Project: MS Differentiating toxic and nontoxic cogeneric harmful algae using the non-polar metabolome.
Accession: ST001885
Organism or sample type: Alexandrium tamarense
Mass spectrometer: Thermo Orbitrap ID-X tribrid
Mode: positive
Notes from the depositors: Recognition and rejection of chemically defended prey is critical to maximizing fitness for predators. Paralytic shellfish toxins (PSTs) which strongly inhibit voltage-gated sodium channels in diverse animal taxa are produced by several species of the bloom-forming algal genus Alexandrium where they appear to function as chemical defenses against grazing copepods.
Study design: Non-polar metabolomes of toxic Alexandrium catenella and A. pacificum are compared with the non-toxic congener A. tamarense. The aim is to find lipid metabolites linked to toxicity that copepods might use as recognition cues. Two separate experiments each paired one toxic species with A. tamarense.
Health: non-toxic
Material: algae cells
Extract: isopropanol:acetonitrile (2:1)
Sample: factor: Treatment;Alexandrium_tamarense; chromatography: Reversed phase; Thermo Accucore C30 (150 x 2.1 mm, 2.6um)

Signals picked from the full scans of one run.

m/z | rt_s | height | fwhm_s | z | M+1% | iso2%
879.600 | 395 | 5.3e5 | 4 | - | - | -
801.607 | 395 | 4.9e5 | 2 | - | - | -
901.574 | 395 | 4.3e5 | 4 | 1 | 60 | -
852.671 | 395 | 7.5e5 | 4 | 1 | 75 | -
698.608 | 395 | 7.1e5 | 4 | 1 | 50 | 21
604.566 | 395 | 3.7e5 | 3 | 1 | 40 | -
393.298 | 395 | 3.3e5 | 26 | - | - | -
804.614 | 396 | 1.1e6 | 3 | 1 | 55 | -
1142.787 | 396 | 1.1e6 | 3 | 1 | 80 | -
1016.740 | 396 | 9.3e5 | 3 | 1 | 65 | 39
921.679 | 396 | 7.4e5 | 3 | 1 | 39 | -
458.420 | 396 | 4.9e5 | 10 | - | - | -
478.389 | 397 | 3.1e6 | 10 | 1 | 32 | -
986.802 | 397 | 3.1e6 | 3 | 1 | 60 | 23
916.724 | 397 | 2.0e6 | 4 | 1 | 61 | 18
1000.818 | 397 | 1.7e6 | 3 | 1 | 71 | 22
492.405 | 397 | 1.3e6 | 23 | - | - | -
944.755 | 397 | 8.1e5 | 3 | 1 | 58 | 23
1090.755 | 397 | 6.3e5 | 3 | 1 | 91 | -
776.598 | 397 | 4.7e5 | 3 | 1 | 52 | -
922.683 | 397 | 4.1e5 | 3 | - | - | -
1164.901 | 397 | 3.6e5 | 3 | 1 | 93 | 38
748.567 | 397 | 1.3e6 | 5 | 1 | 60 | 16
413.266 | 397 | 9.5e5 | 15 | - | - | -
568.530 | 398 | 1.3e6 | 4 | 1 | 38 | 7
638.608 | 398 | 1.2e6 | 4 | 1 | 46 | 11
596.561 | 398 | 1.0e6 | 4 | 1 | 41 | -
573.485 | 398 | 7.1e5 | 3 | 1 | 41 | -
652.624 | 398 | 5.4e5 | 4 | 1 | 43 | -
881.627 | 398 | 4.3e5 | 3 | - | - | -
928.760 | 398 | 1.8e6 | 3 | 1 | 72 | 23
551.504 | 398 | 1.5e6 | 4 | 1 | 46 | -
971.695 | 398 | 1.1e6 | 3 | 1 | 60 | 18
1369.821 | 399 | 2.0e6 | 4 | 1 | 79 | 34
994.771 | 399 | 1.5e6 | 3 | 1 | 63 | 23
1403.874 | 399 | 7.8e5 | 3 | 1 | 117 | 35
883.643 | 399 | 5.6e5 | 3 | 1 | 53 | -
1147.909 | 399 | 5.4e5 | 3 | 1 | 95 | 41
1386.848 | 399 | 1.6e6 | 4 | 1 | 96 | 34
906.718 | 399 | 1.1e6 | 3 | - | - | -
886.713 | 399 | 1.1e6 | 5 | 1 | 61 | 20
1168.802 | 399 | 8.4e5 | 3 | 1 | 79 | 28
1062.833 | 399 | 8.0e5 | 4 | 1 | 65 | 23
1196.927 | 399 | 6.6e5 | 5 | 1 | 74 | 28
1404.376 | 399 | 5.7e5 | 3 | 2 | 162 | -
854.687 | 399 | 5.0e5 | 8 | 1 | 66 | -
1076.849 | 399 | 4.7e5 | 4 | 1 | 74 | 26
902.687 | 399 | 4.6e5 | 17 | - | - | -
1456.070 | 399 | 3.8e5 | 3 | 1 | 89 | 48
1582.138 | 400 | 3.2e6 | 3 | 1 | 103 | 61
1250.917 | 400 | 2.5e6 | 3 | 1 | 94 | 44
876.672 | 400 | 1.5e6 | 5 | 1 | 72 | -
1142.953 | 400 | 1.3e6 | 3 | 1 | 85 | 33
1200.901 | 400 | 1.1e6 | 3 | 1 | 91 | 38
992.755 | 400 | 1.1e6 | 3 | 1 | 75 | -
967.616 | 400 | 1.1e6 | 3 | 1 | 79 | 31
1144.802 | 400 | 9.5e5 | 3 | 1 | 89 | 36
1054.721 | 400 | 9.1e5 | 3 | 1 | 86 | 27
1092.771 | 400 | 8.7e5 | 4 | 1 | 88 | -
956.734 | 400 | 8.6e5 | 4 | 1 | 62 | 26
798.640 | 400 | 8.6e5 | 4 | 1 | 53 | 17
903.563 | 400 | 8.0e5 | 3 | 1 | 62 | 21
688.609 | 400 | 7.0e5 | 4 | 1 | 37 | 35
1068.736 | 400 | 4.4e5 | 3 | 1 | 85 | -
932.734 | 400 | 3.7e5 | 4 | - | - | -
908.725 | 400 | 3.3e5 | 4 | - | - | -
1099.709 | 400 | 2.6e6 | 4 | 1 | 60 | 19
904.703 | 400 | 2.1e6 | 4 | 1 | 56 | -
862.713 | 400 | 1.2e6 | 3 | 1 | 47 | 11
800.604 | 400 | 9.1e5 | 6 | 1 | 48 | -
618.525 | 400 | 5.9e5 | 3 | 1 | 45 | -
910.713 | 400 | 5.1e5 | 6 | - | - | -
1098.755 | 400 | 4.9e5 | 3 | 1 | 45 | -
1659.155 | 400 | 4.7e5 | 3 | 2 | 145 | -
1164.832 | 400 | 4.1e5 | 3 | 1 | 50 | -
974.781 | 400 | 4.0e5 | 4 | 1 | 77 | -
802.656 | 400 | 3.7e5 | 5 | 1 | 66 | -
922.714 | 400 | 3.5e5 | 15 | 1 | 56 | -
1804.700 | 400 | 3.3e5 | 2 | 1 | 123 | -
830.630 | 401 | 3.1e6 | 3 | 1 | 57 | -
1120.769 | 401 | 1.4e6 | 3 | 1 | 65 | 25
1121.691 | 401 | 7.3e5 | 4 | 1 | 57 | 20
970.770 | 401 | 4.0e5 | 4 | 1 | 54 | -
598.577 | 401 | 3.7e5 | 2 | - | - | -
858.659 | 401 | 3.6e5 | 3 | 1 | 59 | -
948.765 | 401 | 3.6e5 | 8 | 1 | 61 | -
950.744 | 401 | 3.6e5 | 4 | 1 | 73 | -
972.729 | 401 | 3.4e5 | 6 | 1 | 72 | -
910.692 | 401 | 3.2e6 | 3 | 1 | 71 | -
934.692 | 401 | 2.5e6 | 2 | 1 | 49 | 14
952.739 | 401 | 2.3e6 | 3 | 1 | 63 | 30
976.739 | 401 | 1.2e6 | 3 | 1 | 61 | -
806.687 | 401 | 8.2e5 | 3 | 1 | 66 | -
990.754 | 401 | 6.5e5 | 2 | 1 | 54 | -
680.480 | 401 | 4.3e5 | 7 | 1 | 45 | -
933.672 | 401 | 4.0e5 | 2 | - | - | -
948.729 | 401 | 3.5e5 | 9 | - | - | -
906.260 | 402 | 2.9e6 | 3 | 1 | 66 | 50
894.661 | 402 | 1.5e6 | 3 | 1 | 67 | 20
887.616 | 402 | 1.4e6 | 3 | - | - | -
966.754 | 402 | 1.3e6 | 3 | - | - | -
911.617 | 402 | 7.3e5 | 3 | - | - | -
1112.870 | 402 | 4.9e5 | 4 | 1 | 54 | -
954.718 | 402 | 3.5e5 | 7 | - | - | -
806.629 | 403 | 4.8e5 | 4 | - | - | -
909.551 | 403 | 4.1e5 | 4 | - | - | -
807.633 | 403 | 4.0e5 | 3 | - | - | -
856.645 | 403 | 1.1e6 | 4 | 1 | 60 | -
1309.917 | 403 | 4.4e5 | 3 | - | - | -
1068.771 | 403 | 4.3e5 | 5 | 1 | 55 | -
1138.834 | 404 | 9.5e5 | 3 | 1 | 53 | -
173.448 | 404 | 8.4e5 | 8 | - | - | -
1192.881 | 404 | 6.3e5 | 2 | 1 | 44 | -
920.619 | 404 | 5.3e5 | 3 | - | - | -
1174.933 | 404 | 5.0e5 | 3 | - | - | -
904.940 | 404 | 4.5e5 | 3 | - | - | -
747.608 | 404 | 3.6e5 | 3 | - | - | -
905.929 | 404 | 3.4e5 | 3 | - | - | -
1289.864 | 404 | 2.1e6 | 4 | 1 | 83 | 23
593.598 | 404 | 2.0e6 | 4 | 1 | 43 | -
680.703 | 404 | 1.9e6 | 3 | 1 | 35 | 12
1824.450 | 404 | 1.8e6 | 3 | 1 | 111 | 80
782.645 | 404 | 1.4e6 | 6 | 1 | 47 | -
694.719 | 404 | 1.3e6 | 4 | 1 | 68 | -
1047.818 | 404 | 9.6e5 | 4 | 1 | 68 | -
1761.403 | 404 | 8.2e5 | 3 | 1 | 93 | -
1272.838 | 404 | 7.7e5 | 3 | 1 | 108 | 26
1799.289 | 404 | 6.7e5 | 3 | 1 | 148 | 97
935.212 | 404 | 6.4e5 | 3 | - | - | -
911.717 | 404 | 5.8e5 | 2 | - | - | -
866.708 | 405 | 2.6e6 | 4 | 1 | 68 | 20
1118.787 | 405 | 2.0e6 | 3 | 1 | 81 | -
892.724 | 405 | 1.2e6 | 6 | 1 | 44 | 24
1002.698 | 405 | 7.2e5 | 4 | 1 | 61 | -
173.449 | 405 | 6.8e5 | 2 | - | - | -
812.698 | 405 | 2.7e6 | 4 | 1 | 47 | 13
936.786 | 405 | 1.7e6 | 4 | 1 | 68 | 23
950.802 | 405 | 1.3e6 | 4 | 1 | 64 | -
876.672 | 405 | 1.0e6 | 4 | - | - | -
1777.355 | 405 | 8.4e5 | 4 | 1 | 129 | 93
1549.058 | 405 | 7.5e5 | 3 | 1 | 84 | -
1022.754 | 405 | 7.5e5 | 3 | - | - | -
1001.540 | 405 | 5.6e5 | 5 | 1 | 84 | -
1382.929 | 406 | 1.7e6 | 4 | 1 | 132 | 54
1218.860 | 406 | 1.1e6 | 3 | 1 | 73 | -
1150.885 | 406 | 8.2e5 | 3 | 1 | 82 | -
962.802 | 406 | 6.1e5 | 6 | 1 | 84 | -
976.818 | 406 | 5.0e5 | 4 | - | - | -
1610.169 | 406 | 3.9e5 | 4 | 1 | 83 | -
870.661 | 406 | 9.9e5 | 4 | 1 | 71 | -
1099.742 | 406 | 6.0e5 | 4 | 1 | 64 | -
1552.078 | 406 | 5.8e5 | 4 | - | - | -
1748.290 | 406 | 3.7e5 | 2 | - | - | -
371.316 | 407 | 1.5e6 | 65 | 1 | 25 | -
856.703 | 407 | 1.0e6 | 7 | 1 | 69 | -
1797.304 | 407 | 7.1e5 | 2 | 1 | 171 | 98
804.672 | 407 | 7.0e5 | 4 | 1 | 46 | -
1803.262 | 407 | 7.0e5 | 2 | - | - | -
1827.371 | 407 | 6.4e5 | 2 | 1 | 112 | 82
938.723 | 407 | 5.1e5 | 6 | 1 | 77 | -
1118.829 | 407 | 4.5e5 | 3 | - | - | -
880.724 | 407 | 3.5e5 | 3 | - | - | -
958.692 | 407 | 3.3e5 | 5 | - | - | -
880.703 | 408 | 1.7e6 | 7 | 1 | 63 | -
1332.913 | 408 | 8.7e5 | 2 | 1 | 48 | -
992.770 | 408 | 8.0e5 | 3 | 1 | 72 | -
974.723 | 408 | 8.0e5 | 4 | - | - | -
1246.850 | 408 | 7.5e5 | 3 | 1 | 74 | -
1853.277 | 408 | 7.2e5 | 3 | 1 | 73 | -
913.632 | 408 | 6.2e5 | 3 | 1 | 77 | -
900.729 | 408 | 5.9e5 | 4 | - | - | -
911.680 | 408 | 5.4e5 | 3 | - | - | -
740.640 | 408 | 5.4e5 | 4 | 1 | 57 | -
1518.421 | 408 | 4.8e5 | 2 | - | - | -
765.578 | 408 | 3.6e5 | 17 | - | - | -
944.755 | 408 | 2.0e6 | 4 | 1 | 71 | 20
1014.833 | 408 | 1.9e6 | 3 | 1 | 50 | -
1192.933 | 408 | 1.6e6 | 3 | 1 | 66 | 29
988.739 | 408 | 1.5e6 | 3 | 1 | 52 | 25
1847.319 | 408 | 1.5e6 | 3 | 1 | 114 | 76
918.740 | 408 | 1.4e6 | 3 | 1 | 92 | 27
978.754 | 408 | 1.3e6 | 3 | 1 | 90 | -
988.818 | 408 | 1.2e6 | 3 | 1 | 57 | -
1028.849 | 408 | 1.2e6 | 3 | 1 | 45 | 27
508.545 | 408 | 1.1e6 | 4 | 1 | 43 | -
1061.834 | 408 | 1.0e6 | 3 | 1 | 82 | 30
647.459 | 408 | 1.0e6 | 4 | 1 | 48 | -
953.605 | 408 | 7.9e5 | 4 | 1 | 75 | -
1551.073 | 408 | 7.5e5 | 4 | - | - | -
1553.081 | 408 | 4.7e5 | 4 | - | - | -
844.645 | 408 | 4.3e5 | 3 | 1 | 61 | -
954.776 | 408 | 3.7e5 | 3 | - | - | -
967.579 | 408 | 3.5e5 | 5 | - | - | -
973.702 | 408 | 3.4e5 | 4 | - | - | -
959.687 | 409 | 3.3e6 | 4 | 1 | 54 | 19
915.748 | 409 | 2.5e6 | 3 | 1 | 35 | -
858.661 | 409 | 1.6e6 | 4 | 1 | 54 | -
950.744 | 409 | 1.3e6 | 6 | 1 | 66 | -
917.725 | 409 | 6.5e5 | 4 | 1 | 42 | -
950.781 | 409 | 4.3e5 | 4 | 1 | 47 | -
